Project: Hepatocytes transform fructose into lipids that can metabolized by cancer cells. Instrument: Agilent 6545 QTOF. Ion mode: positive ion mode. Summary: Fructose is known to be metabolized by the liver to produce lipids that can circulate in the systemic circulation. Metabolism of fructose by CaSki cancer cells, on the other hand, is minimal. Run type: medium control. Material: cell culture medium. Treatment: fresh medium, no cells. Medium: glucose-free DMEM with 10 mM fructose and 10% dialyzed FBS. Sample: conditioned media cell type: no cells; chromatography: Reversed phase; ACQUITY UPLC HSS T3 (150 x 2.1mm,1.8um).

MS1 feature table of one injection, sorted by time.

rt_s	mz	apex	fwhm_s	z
88	354.9	2.8e2	2	-
89	358.2	5.3e2	7	-
89	205.1	3.7e2	8	-
89	297.2	4.6e2	9	-
90	245.1	3.3e2	6	-
90	281.0	3.1e2	5	-
92	229.2	5.4e2	6	-
92	289.2	4.2e2	5	-
92	236.2	4.0e2	7	-
92	682.8	2.9e2	2	-
92	294.2	3.7e2	7	-
92	250.2	3.3e2	7	-
92	386.3	2.8e2	2	-
93	660.8	4.9e2	6	-
93	456.8	4.0e2	6	-
93	236.9	3.9e2	3	-
93	249.2	2.7e2	2	-
94	239.2	3.3e2	2	-
95	356.2	3.8e2	5	-
95	181.1	3.2e2	6	-
95	264.2	5.4e2	6	-
95	238.1	4.7e2	4	-
95	169.1	4.6e2	3	-
95	264.2	4.0e2	5	-
95	412.9	3.7e2	8	-
95	990.7	3.2e2	20	-
96	161.0	4.2e2	4	-
96	207.2	2.5e2	3	-
96	232.1	5.1e2	5	-
96	251.2	4.6e2	3	-
96	349.1	4.1e2	5	-
96	263.2	3.8e2	7	-
96	257.2	2.8e2	2	-
96	572.4	2.6e2	4	-
97	468.3	5.1e2	5	-
97	197.1	4.9e2	5	-
97	251.1	4.3e2	9	-
97	760.5	3.3e2	5	-
97	836.8	3.0e2	8	-
97	202.0	5.4e2	5	-
